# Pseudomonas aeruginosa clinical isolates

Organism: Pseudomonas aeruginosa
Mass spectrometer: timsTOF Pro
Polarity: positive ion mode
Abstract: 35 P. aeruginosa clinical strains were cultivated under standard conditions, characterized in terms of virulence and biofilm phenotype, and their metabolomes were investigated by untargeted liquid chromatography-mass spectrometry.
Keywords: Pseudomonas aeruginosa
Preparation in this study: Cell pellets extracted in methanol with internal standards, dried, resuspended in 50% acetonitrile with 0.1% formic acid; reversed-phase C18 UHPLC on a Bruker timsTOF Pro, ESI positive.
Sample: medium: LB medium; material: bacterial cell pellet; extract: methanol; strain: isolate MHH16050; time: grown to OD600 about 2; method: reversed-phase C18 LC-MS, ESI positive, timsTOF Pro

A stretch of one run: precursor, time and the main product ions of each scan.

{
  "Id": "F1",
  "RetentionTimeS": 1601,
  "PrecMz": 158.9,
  "peaks": [[91.5, 1000], [65.7, 185], [142.2, 131], [159.1, 83], [91.5, 61], [95.5, 58], [130.2, 58], [130.2, 54], [105.4, 51], [132.2, 48], [143.2, 47], [102.5, 39]]
}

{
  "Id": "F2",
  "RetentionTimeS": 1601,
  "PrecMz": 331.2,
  "peaks": [[331.2, 1000], [158.1, 129], [184.0, 91], [222.9, 74], [81.6, 73], [257.9, 71], [193.9, 70], [270.8, 70], [301.0, 70], [260.9, 65], [315.1, 65], [156.1, 60], [174.0, 58], [299.0, 55], [331.1, 52], [124.3, 45], [258.0, 45], [237.9, 44]]
}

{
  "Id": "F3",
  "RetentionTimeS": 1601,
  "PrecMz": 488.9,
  "peaks": [[488.9, 1000], [193.9, 128], [165.1, 105], [488.9, 86], [81.6, 79], [301.0, 53], [439.6, 50], [189.0, 49], [252.9, 49], [150.1, 46], [91.5, 45], [95.5, 44], [81.5, 41], [257.9, 39], [101.5, 38], [194.9, 38], [275.9, 38], [486.9, 38]]
}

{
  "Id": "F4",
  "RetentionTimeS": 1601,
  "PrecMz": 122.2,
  "peaks": [[63.7, 1000], [77.6, 395], [65.6, 392], [106.4, 300], [79.6, 295], [80.6, 192], [81.6, 179], [105.4, 179], [65.7, 176], [66.7, 166], [67.7, 124], [78.6, 118], [65.7, 113], [61.7, 111], [103.4, 111]]
}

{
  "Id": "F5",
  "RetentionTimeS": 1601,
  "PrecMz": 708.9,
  "peaks": [[226.7, 1000], [91.5, 366], [159.0, 171], [708.7, 161], [706.6, 114], [133.2, 74], [431.7, 64], [294.8, 44], [363.1, 41], [185.0, 35], [186.9, 33], [228.7, 31], [280.0, 31]]
}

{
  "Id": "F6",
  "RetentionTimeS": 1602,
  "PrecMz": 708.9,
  "peaks": [[226.7, 1000], [91.5, 471], [706.6, 122], [159.0, 102], [363.1, 78], [708.7, 68], [294.8, 68], [162.0, 58], [298.1, 51], [133.2, 38], [227.7, 36], [366.5, 36], [315.1, 35], [708.5, 35], [198.9, 35], [250.9, 33], [224.7, 32], [103.4, 31]]
}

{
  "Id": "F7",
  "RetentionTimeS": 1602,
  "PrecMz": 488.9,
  "peaks": [[488.9, 1000], [193.9, 187], [91.5, 121], [157.1, 70], [166.1, 70], [81.6, 69], [59.8, 55], [216.7, 54], [209.9, 53], [91.5, 52], [226.7, 52], [488.9, 45], [207.9, 44], [101.5, 41], [108.4, 38], [232.3, 38], [266.9, 38], [228.8, 37]]
}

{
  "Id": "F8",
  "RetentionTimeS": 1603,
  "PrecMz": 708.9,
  "peaks": [[226.7, 1000], [91.5, 310], [159.0, 214], [708.7, 149], [363.1, 128], [294.8, 76], [431.7, 40], [706.6, 40], [257.9, 37], [708.6, 37], [227.7, 34], [706.8, 34]]
}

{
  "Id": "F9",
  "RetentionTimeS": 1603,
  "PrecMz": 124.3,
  "peaks": [[124.3, 1000], [83.6, 94], [78.6, 56], [84.6, 55], [122.3, 52], [80.6, 48], [96.5, 44], [65.6, 43], [108.4, 38], [107.4, 37]]
}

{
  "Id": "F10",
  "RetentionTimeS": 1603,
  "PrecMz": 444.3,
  "peaks": [[444.3, 1000], [101.5, 109], [127.2, 75], [69.7, 64], [182.5, 61], [332.2, 61], [203.9, 57], [161.1, 53], [211.9, 53], [172.5, 52], [218.0, 52], [219.9, 52], [400.8, 49], [308.1, 45], [159.1, 43], [180.0, 43], [226.7, 41], [290.0, 40]]
}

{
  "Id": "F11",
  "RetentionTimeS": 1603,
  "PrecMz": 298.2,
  "peaks": [[298.2, 1000], [57.8, 110], [51.8, 54], [59.8, 54], [74.7, 54], [238.9, 47], [91.5, 39], [138.2, 34], [172.0, 32], [295.4, 32], [81.6, 31], [123.3, 30], [164.0, 28], [231.8, 27], [298.0, 24], [173.0, 18], [279.0, 18]]
}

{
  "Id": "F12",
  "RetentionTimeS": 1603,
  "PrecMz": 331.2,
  "peaks": [[331.2, 1000], [158.1, 95], [284.9, 61], [81.6, 56], [193.9, 56], [258.9, 55], [207.9, 53], [285.9, 53], [156.1, 52], [302.0, 42], [313.0, 42], [243.9, 38], [257.9, 38], [230.9, 30], [243.9, 29], [260.9, 26], [330.9, 26], [157.0, 23]]
}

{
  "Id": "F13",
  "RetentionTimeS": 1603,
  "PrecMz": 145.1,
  "peaks": [[132.1, 1000], [63.7, 704], [122.2, 271], [104.3, 152]]
}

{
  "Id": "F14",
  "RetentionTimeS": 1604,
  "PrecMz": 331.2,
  "peaks": [[331.2, 1000], [331.1, 111], [285.9, 109], [300.0, 105], [108.4, 80], [218.8, 80], [285.0, 76], [184.0, 74], [331.1, 74], [286.0, 68], [331.1, 68], [223.9, 60], [195.9, 55], [274.9, 51], [299.0, 51], [270.9, 49], [316.1, 49], [301.0, 47]]
}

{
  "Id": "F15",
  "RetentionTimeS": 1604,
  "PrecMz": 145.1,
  "peaks": [[132.1, 1000], [63.7, 661], [122.2, 277], [104.3, 129]]
}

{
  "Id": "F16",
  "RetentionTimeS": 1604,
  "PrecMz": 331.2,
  "peaks": [[331.2, 1000], [86.6, 166], [331.1, 160], [130.2, 157], [295.0, 157], [83.6, 148], [193.9, 148], [91.5, 139], [54.8, 130], [109.4, 120], [158.1, 111], [317.1, 108], [174.0, 102], [194.9, 99], [301.0, 96], [331.2, 96], [143.2, 93], [171.0, 93]]
}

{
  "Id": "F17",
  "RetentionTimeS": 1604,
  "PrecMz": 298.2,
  "peaks": [[298.2, 1000], [74.7, 200], [163.0, 73], [115.3, 60], [95.5, 53], [195.9, 53], [222.9, 53], [57.8, 50], [93.4, 50], [123.3, 43], [162.0, 34], [162.0, 33], [163.0, 33], [158.9, 30], [172.0, 24], [160.0, 23]]
}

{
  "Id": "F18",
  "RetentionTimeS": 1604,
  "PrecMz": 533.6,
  "peaks": [[533.6, 1000], [533.7, 160], [461.6, 63], [123.3, 60], [190.8, 56], [226.7, 56], [531.5, 56], [130.2, 53], [206.9, 53], [176.0, 51], [202.9, 51], [292.0, 51], [308.1, 51], [327.0, 50], [533.8, 50], [346.3, 49], [510.8, 49], [91.5, 46]]
}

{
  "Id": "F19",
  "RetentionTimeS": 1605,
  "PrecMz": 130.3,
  "peaks": [[88.6, 1000], [130.3, 754], [59.8, 332], [83.6, 188], [72.7, 81], [60.8, 76], [46.9, 44], [57.8, 41], [104.4, 40]]
}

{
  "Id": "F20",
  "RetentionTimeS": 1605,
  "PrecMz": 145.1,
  "peaks": [[63.7, 1000], [132.1, 835], [122.2, 217], [104.3, 142]]
}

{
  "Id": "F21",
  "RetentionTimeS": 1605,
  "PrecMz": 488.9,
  "peaks": [[488.9, 1000], [165.1, 278], [81.6, 214], [150.1, 179], [193.9, 123], [489.0, 98], [91.5, 93], [166.1, 91], [101.5, 88], [94.5, 70], [160.1, 69], [209.9, 66], [328.1, 64], [190.9, 61], [203.9, 59], [260.9, 59], [262.9, 59], [320.1, 59]]
}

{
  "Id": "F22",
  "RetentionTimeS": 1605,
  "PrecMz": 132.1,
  "peaks": [[63.7, 1000], [65.6, 346], [60.8, 100], [46.9, 34]]
}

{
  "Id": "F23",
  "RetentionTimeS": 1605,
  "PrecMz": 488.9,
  "peaks": [[488.9, 1000], [193.9, 214], [165.1, 154], [216.7, 124], [489.0, 124], [81.6, 111], [91.5, 108], [305.0, 75], [81.5, 73], [150.1, 71], [119.3, 68], [318.1, 65], [238.9, 63], [421.8, 63], [326.1, 61], [134.2, 60], [163.1, 60], [280.0, 58]]
}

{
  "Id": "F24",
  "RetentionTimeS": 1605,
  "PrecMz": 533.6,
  "peaks": [[533.6, 1000], [533.7, 136], [226.7, 93], [91.5, 77], [95.5, 67], [107.4, 57], [209.9, 49], [160.0, 47], [282.0, 47], [184.9, 46], [531.6, 46], [174.0, 42], [461.4, 42], [268.0, 41], [506.1, 41], [352.4, 40], [377.6, 40], [270.0, 39]]
}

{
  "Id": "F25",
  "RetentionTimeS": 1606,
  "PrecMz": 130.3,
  "peaks": [[130.3, 1000], [88.6, 883], [84.6, 136], [60.8, 131], [59.8, 109], [46.9, 103], [87.6, 100], [63.7, 81], [58.8, 70], [84.6, 55], [63.7, 49], [83.6, 43], [130.2, 35], [89.3, 28]]
}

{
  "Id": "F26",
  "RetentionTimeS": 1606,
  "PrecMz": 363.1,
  "peaks": [[91.5, 1000], [159.0, 440], [226.7, 110]]
}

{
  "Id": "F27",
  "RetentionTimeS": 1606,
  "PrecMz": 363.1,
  "peaks": [[91.5, 1000], [159.0, 332], [226.7, 128]]
}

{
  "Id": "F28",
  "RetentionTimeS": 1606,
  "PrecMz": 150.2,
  "peaks": [[150.2, 1000], [135.2, 292], [134.2, 277], [122.3, 122], [77.6, 110], [106.4, 102], [120.3, 96], [93.5, 72], [65.6, 70], [92.5, 59], [121.3, 58], [105.4, 55], [79.6, 53], [123.3, 49], [109.2, 47], [130.2, 47], [132.2, 43]]
}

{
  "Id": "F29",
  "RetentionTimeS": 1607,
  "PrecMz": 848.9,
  "peaks": [[91.5, 1000], [226.7, 896], [158.9, 233], [363.1, 190], [431.7, 136], [294.8, 101], [848.9, 80], [388.6, 64], [197.9, 59], [294.8, 58], [267.7, 56], [292.7, 56], [297.9, 55], [364.1, 53], [387.6, 53], [166.1, 50], [176.0, 49], [301.0, 47]]
}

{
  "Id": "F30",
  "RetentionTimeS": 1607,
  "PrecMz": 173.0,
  "peaks": [[173.0, 1000], [105.4, 102], [118.3, 102], [91.5, 99], [106.4, 80], [79.6, 70], [130.2, 61], [117.3, 49], [67.7, 39], [118.3, 39], [144.2, 37], [78.6, 27], [103.4, 27], [145.1, 25], [86.6, 25], [133.2, 25], [65.7, 24], [131.2, 24]]
}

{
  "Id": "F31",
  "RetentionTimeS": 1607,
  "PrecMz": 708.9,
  "peaks": [[226.7, 1000], [91.5, 513], [363.1, 149], [708.7, 126], [294.8, 112], [159.0, 102], [706.6, 65], [708.5, 53], [136.2, 48], [708.6, 44], [431.7, 43], [212.8, 39], [224.7, 39], [172.0, 38], [144.2, 37], [238.7, 34], [227.7, 33], [310.0, 32]]
}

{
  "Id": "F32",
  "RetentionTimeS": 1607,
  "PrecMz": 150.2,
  "peaks": [[150.2, 1000], [135.2, 511], [134.2, 278], [77.6, 196], [107.4, 113], [63.7, 80], [83.5, 80], [80.6, 72], [122.3, 63], [56.8, 61], [105.4, 59], [81.6, 48], [120.3, 46], [110.2, 31], [55.9, 26]]
}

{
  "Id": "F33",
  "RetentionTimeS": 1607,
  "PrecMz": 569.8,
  "peaks": [[226.7, 1000], [91.5, 455], [158.9, 214], [569.4, 101], [227.7, 68]]
}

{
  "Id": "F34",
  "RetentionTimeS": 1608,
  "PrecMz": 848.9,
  "peaks": [[91.5, 1000], [226.7, 642], [431.7, 279], [158.9, 260], [363.1, 246], [500.6, 97], [157.0, 76], [422.9, 76], [174.0, 65], [364.1, 65], [193.9, 64], [194.9, 64], [145.1, 55], [292.7, 52], [235.9, 50], [429.7, 48], [198.9, 47], [237.8, 46]]
}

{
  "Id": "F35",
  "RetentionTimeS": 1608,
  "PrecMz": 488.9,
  "peaks": [[488.9, 1000], [165.1, 474], [193.9, 453], [489.0, 147], [93.5, 89], [202.9, 76], [328.2, 76], [184.0, 74], [226.7, 71], [275.9, 71], [488.8, 69], [444.2, 64], [152.0, 62], [81.6, 60], [180.0, 60], [132.3, 58], [231.8, 55], [91.5, 51]]
}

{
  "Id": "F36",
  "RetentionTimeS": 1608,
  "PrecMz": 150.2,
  "peaks": [[150.2, 1000], [122.3, 155], [135.2, 133], [107.4, 109], [134.2, 66], [105.4, 47], [79.6, 46], [109.2, 43], [93.5, 41], [133.2, 37], [65.6, 35], [106.4, 30], [83.5, 29], [136.2, 23], [135.1, 16]]
}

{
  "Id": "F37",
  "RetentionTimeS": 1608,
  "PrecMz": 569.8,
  "peaks": [[226.7, 1000], [91.5, 323], [158.9, 199], [569.4, 34], [294.8, 31]]
}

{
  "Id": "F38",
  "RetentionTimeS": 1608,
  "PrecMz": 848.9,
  "peaks": [[91.5, 1000], [226.7, 614], [431.7, 262], [363.1, 204], [159.0, 189], [294.8, 94], [159.1, 67], [500.6, 66], [364.1, 58], [432.7, 58], [347.2, 51], [639.6, 48], [375.5, 45], [184.9, 43], [149.2, 42], [160.1, 42], [849.0, 42], [481.8, 41]]
}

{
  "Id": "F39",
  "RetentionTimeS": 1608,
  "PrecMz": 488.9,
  "peaks": [[488.9, 1000], [193.9, 211], [81.6, 126], [165.1, 100], [91.5, 64], [309.0, 59], [200.9, 58], [229.9, 54], [55.8, 52], [94.5, 52], [459.5, 48], [148.2, 45], [106.4, 44], [149.1, 43], [166.1, 43], [184.9, 43], [488.8, 43], [204.8, 42]]
}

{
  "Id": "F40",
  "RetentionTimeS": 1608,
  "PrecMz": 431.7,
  "peaks": [[159.0, 1000], [91.5, 917], [226.7, 466], [101.5, 109], [430.1, 99], [159.9, 42], [227.7, 31]]
}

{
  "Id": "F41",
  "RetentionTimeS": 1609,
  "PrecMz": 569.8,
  "peaks": [[226.7, 1000], [91.5, 547], [159.0, 319], [569.4, 180], [157.0, 60], [194.9, 32], [227.7, 31]]
}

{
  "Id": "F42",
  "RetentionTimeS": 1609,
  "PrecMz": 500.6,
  "peaks": [[226.7, 1000], [91.5, 761], [159.0, 679], [227.7, 68], [115.4, 34], [101.5, 32]]
}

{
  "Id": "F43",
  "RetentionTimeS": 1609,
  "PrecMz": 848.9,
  "peaks": [[91.5, 1000], [226.7, 889], [363.1, 437], [159.0, 344], [294.8, 232], [98.5, 129], [431.7, 124], [227.7, 93], [157.0, 79], [364.1, 78], [492.7, 78], [174.0, 75], [200.0, 62], [846.7, 61], [92.5, 58], [848.8, 58], [433.7, 56], [846.8, 56]]
}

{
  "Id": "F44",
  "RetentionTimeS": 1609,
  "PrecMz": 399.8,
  "peaks": [[399.8, 1000], [81.6, 242], [209.9, 70], [95.5, 64], [136.2, 61], [203.9, 61], [94.5, 59], [197.9, 56], [271.9, 55], [155.1, 53], [69.7, 45], [157.0, 45], [70.7, 44], [176.0, 35], [326.1, 33], [399.7, 27], [174.9, 23], [298.9, 21]]
}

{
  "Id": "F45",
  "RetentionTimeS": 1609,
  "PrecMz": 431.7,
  "peaks": [[91.5, 1000], [158.9, 812], [226.7, 611], [430.1, 143], [101.5, 108], [59.8, 34]]
}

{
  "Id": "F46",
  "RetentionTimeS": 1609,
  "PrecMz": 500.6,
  "peaks": [[91.5, 1000], [226.7, 857], [159.0, 697], [159.9, 64], [224.7, 45], [173.0, 38], [227.7, 36], [499.0, 35], [500.6, 34], [429.1, 30]]
}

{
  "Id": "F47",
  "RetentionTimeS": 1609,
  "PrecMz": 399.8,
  "peaks": [[399.8, 1000], [193.9, 213], [81.6, 188], [209.9, 80], [122.3, 69], [355.3, 65], [171.0, 63], [183.0, 62], [191.9, 60], [176.0, 59], [101.5, 57], [150.1, 54], [198.9, 54], [182.0, 52], [95.5, 51], [298.9, 49], [108.4, 48], [399.7, 48]]
}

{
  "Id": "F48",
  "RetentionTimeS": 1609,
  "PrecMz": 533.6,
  "peaks": [[533.6, 1000], [159.0, 72], [533.7, 72], [533.7, 69], [69.7, 66], [91.5, 65], [278.9, 63], [207.9, 55], [456.4, 53], [198.9, 50], [334.2, 49], [531.6, 49], [328.9, 47], [491.0, 47], [135.1, 46], [190.9, 44], [447.4, 44], [490.0, 43]]
}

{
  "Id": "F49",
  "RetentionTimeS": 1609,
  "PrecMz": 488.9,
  "peaks": [[488.9, 1000], [193.9, 245], [165.1, 201], [91.5, 157], [216.7, 108], [226.7, 98], [81.6, 71], [198.8, 59], [159.0, 53], [191.9, 53], [166.1, 52], [489.0, 52], [347.2, 47], [417.0, 46], [487.0, 46], [60.8, 42], [321.1, 42], [131.2, 39]]
}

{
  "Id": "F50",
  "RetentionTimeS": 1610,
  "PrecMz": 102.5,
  "peaks": [[102.5, 1000], [74.7, 222], [59.8, 217], [58.8, 184], [72.7, 44], [60.8, 25], [73.7, 19], [46.9, 10]]
}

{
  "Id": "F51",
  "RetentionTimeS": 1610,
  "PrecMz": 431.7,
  "peaks": [[91.5, 1000], [158.9, 574], [226.7, 366], [430.1, 89], [101.5, 30], [432.1, 30]]
}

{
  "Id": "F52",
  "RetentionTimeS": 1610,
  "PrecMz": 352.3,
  "peaks": [[81.6, 1000], [193.9, 954], [165.1, 449], [94.5, 323], [150.1, 223], [122.3, 179], [194.9, 128], [108.4, 107], [81.5, 88], [236.9, 88], [209.9, 73], [109.4, 72], [141.2, 63], [192.9, 56], [236.8, 54], [123.3, 52], [184.0, 50], [117.3, 47]]
}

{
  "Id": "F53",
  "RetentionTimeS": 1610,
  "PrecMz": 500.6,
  "peaks": [[226.7, 1000], [91.5, 817], [158.9, 629], [92.5, 44], [224.7, 39], [45.9, 33], [106.4, 32]]
}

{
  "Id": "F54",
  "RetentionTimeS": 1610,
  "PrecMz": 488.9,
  "peaks": [[488.9, 1000], [165.1, 112], [488.9, 79], [101.5, 74], [193.9, 69], [91.5, 55], [107.4, 50], [158.1, 47], [150.1, 44], [264.9, 44], [284.0, 44], [289.0, 44], [192.9, 42], [246.9, 39], [277.7, 37], [448.4, 37], [419.0, 35], [303.1, 33]]
}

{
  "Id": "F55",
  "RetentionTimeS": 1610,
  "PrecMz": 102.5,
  "peaks": [[102.5, 1000], [74.7, 271], [59.8, 208], [58.8, 180], [72.7, 72], [60.8, 24], [102.5, 20], [46.9, 14], [60.8, 11], [60.8, 10]]
}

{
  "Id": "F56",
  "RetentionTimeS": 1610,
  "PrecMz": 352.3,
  "peaks": [[81.6, 1000], [193.9, 699], [94.5, 384], [165.1, 240], [108.4, 192], [150.1, 152], [122.3, 117], [209.9, 117], [174.0, 84], [194.9, 70], [164.1, 68], [191.9, 67], [88.5, 63], [69.7, 52], [170.0, 52], [181.0, 45], [89.6, 41], [91.5, 41]]
}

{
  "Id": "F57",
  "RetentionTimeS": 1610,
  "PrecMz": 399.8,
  "peaks": [[399.8, 1000], [81.6, 188], [94.5, 104], [85.6, 73], [91.5, 73], [130.2, 67], [184.0, 65], [77.6, 60], [81.6, 60], [355.3, 60], [95.5, 59], [261.8, 59], [150.1, 57], [243.9, 55], [157.1, 54], [101.5, 52], [102.6, 46], [141.7, 44]]
}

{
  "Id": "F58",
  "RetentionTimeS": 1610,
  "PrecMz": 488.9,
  "peaks": [[488.9, 1000], [165.1, 206], [193.9, 195], [81.5, 94], [209.9, 92], [81.6, 75], [94.5, 59], [175.0, 59], [150.1, 57], [351.1, 49], [79.6, 48], [59.8, 46], [188.9, 45], [91.5, 44], [123.3, 43], [488.9, 40], [215.9, 38], [448.4, 36]]
}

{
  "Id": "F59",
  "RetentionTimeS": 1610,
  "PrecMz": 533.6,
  "peaks": [[533.6, 1000], [158.9, 116], [211.9, 77], [91.5, 58], [226.7, 56], [63.7, 55], [531.8, 47], [291.0, 46], [68.7, 41], [118.3, 41], [101.5, 40], [193.9, 40], [533.7, 40], [256.9, 39], [262.9, 39], [346.3, 39], [146.1, 37], [191.9, 34]]
}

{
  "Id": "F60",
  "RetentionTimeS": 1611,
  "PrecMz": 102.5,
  "peaks": [[102.5, 1000], [58.8, 192], [74.7, 155], [59.8, 147], [72.7, 22], [60.8, 17], [60.8, 15], [61.8, 13], [60.8, 12], [46.9, 11]]
}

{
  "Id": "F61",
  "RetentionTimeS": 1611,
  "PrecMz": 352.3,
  "peaks": [[81.6, 1000], [193.9, 514], [165.1, 184], [150.1, 140], [91.5, 138], [94.5, 129], [209.9, 102], [166.1, 93], [136.2, 67], [108.4, 62], [81.5, 60], [191.9, 57], [121.3, 54], [194.0, 51], [162.1, 48], [109.4, 47], [152.1, 47], [172.1, 46]]
}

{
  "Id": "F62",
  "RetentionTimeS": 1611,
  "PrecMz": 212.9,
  "peaks": [[212.9, 1000], [169.0, 542], [170.0, 259], [197.9, 232], [155.1, 108], [144.2, 65], [140.1, 56], [171.0, 52], [168.0, 48], [115.3, 42], [129.2, 41], [198.9, 38], [143.2, 30], [142.1, 29], [212.9, 28], [79.6, 23], [105.4, 22]]
}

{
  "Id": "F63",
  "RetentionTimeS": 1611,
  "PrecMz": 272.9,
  "peaks": [[272.9, 1000], [172.0, 107], [223.9, 66], [130.2, 65], [159.1, 61], [159.9, 42], [190.8, 39], [272.9, 39], [272.9, 34]]
}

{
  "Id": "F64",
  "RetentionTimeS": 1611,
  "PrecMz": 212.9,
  "peaks": [[212.9, 1000], [170.0, 505], [169.0, 474], [197.9, 209], [155.1, 99], [144.2, 80], [144.1, 65], [128.2, 61], [65.7, 47], [109.4, 46], [171.0, 45], [198.9, 42], [111.3, 26], [141.1, 25], [172.0, 24], [142.2, 23], [93.5, 20], [145.1, 20]]
}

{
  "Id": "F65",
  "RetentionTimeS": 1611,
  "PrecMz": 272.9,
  "peaks": [[272.9, 1000], [151.1, 83], [159.1, 81], [149.0, 74], [165.0, 70], [145.1, 66], [85.6, 62], [122.2, 62], [172.0, 57], [172.9, 53], [223.4, 53], [228.8, 51], [229.9, 48], [104.3, 46], [121.3, 44], [132.2, 44], [273.0, 40], [272.9, 39]]
}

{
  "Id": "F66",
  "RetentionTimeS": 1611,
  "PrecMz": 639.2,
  "peaks": [[226.7, 1000], [91.5, 571], [158.9, 300], [638.9, 195], [636.9, 79], [227.7, 44], [593.4, 31]]
}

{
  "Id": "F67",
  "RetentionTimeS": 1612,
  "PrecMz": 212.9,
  "peaks": [[212.9, 1000], [169.0, 534], [197.9, 303], [170.0, 184], [153.1, 104], [155.1, 51], [78.6, 45], [144.2, 43], [119.3, 39], [156.1, 38], [198.9, 38], [128.2, 31], [93.5, 30], [142.1, 30], [193.9, 30], [172.0, 29], [140.2, 28], [168.5, 27]]
}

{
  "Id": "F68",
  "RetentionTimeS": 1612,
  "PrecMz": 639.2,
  "peaks": [[226.7, 1000], [91.5, 615], [638.9, 174], [158.9, 162], [294.8, 73], [363.1, 50], [227.7, 39], [228.7, 39], [65.7, 38], [638.8, 37], [57.8, 36], [221.8, 36], [365.1, 33], [173.0, 33], [255.9, 32], [286.0, 31]]
}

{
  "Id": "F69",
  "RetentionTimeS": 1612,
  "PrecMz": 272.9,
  "peaks": [[272.9, 1000], [120.3, 150], [172.0, 118], [273.0, 109], [201.9, 89], [171.0, 82], [272.9, 81], [79.6, 72], [132.2, 68], [214.8, 64], [63.7, 59], [180.9, 59], [145.1, 48], [176.0, 47], [176.9, 47], [159.1, 43], [272.9, 34]]
}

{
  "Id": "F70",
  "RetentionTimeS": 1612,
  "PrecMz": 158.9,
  "peaks": [[91.5, 1000], [89.5, 197], [95.5, 103], [131.2, 84], [65.7, 76], [141.2, 76], [91.5, 70], [144.2, 68], [130.2, 66], [115.3, 51], [50.4, 33], [159.1, 31]]
}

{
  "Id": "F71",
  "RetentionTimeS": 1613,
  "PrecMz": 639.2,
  "peaks": [[226.7, 1000], [91.5, 626], [159.0, 224], [638.9, 124], [294.8, 75], [636.9, 43], [227.7, 40], [81.6, 37], [263.9, 33], [162.0, 32], [108.4, 32]]
}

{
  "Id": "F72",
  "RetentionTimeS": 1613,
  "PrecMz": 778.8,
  "peaks": [[226.7, 1000], [91.5, 912], [294.8, 129], [159.0, 94], [776.6, 73], [363.1, 70], [95.5, 56], [178.9, 56], [194.8, 55], [81.6, 49], [287.9, 49], [776.9, 46], [514.2, 45], [778.7, 44], [55.8, 43], [193.9, 43], [416.9, 41], [730.2, 41]]
}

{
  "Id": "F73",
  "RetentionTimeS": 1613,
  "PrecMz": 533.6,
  "peaks": [[533.6, 1000], [533.7, 114], [533.7, 84], [221.9, 68], [158.9, 67], [91.5, 63], [531.7, 63], [264.9, 58], [263.9, 57], [362.4, 57], [215.4, 52], [178.0, 50], [225.9, 50], [135.1, 47], [167.0, 47], [173.0, 45], [267.0, 45], [274.9, 45]]
}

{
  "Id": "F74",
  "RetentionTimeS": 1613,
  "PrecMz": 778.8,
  "peaks": [[226.7, 1000], [91.5, 606], [363.1, 279], [159.0, 138], [778.6, 113], [776.9, 109], [165.1, 72], [294.8, 69], [178.9, 68], [431.7, 67], [240.9, 65], [390.6, 65], [268.7, 63], [228.7, 56], [778.7, 54], [776.4, 49], [162.0, 46], [334.1, 46]]
}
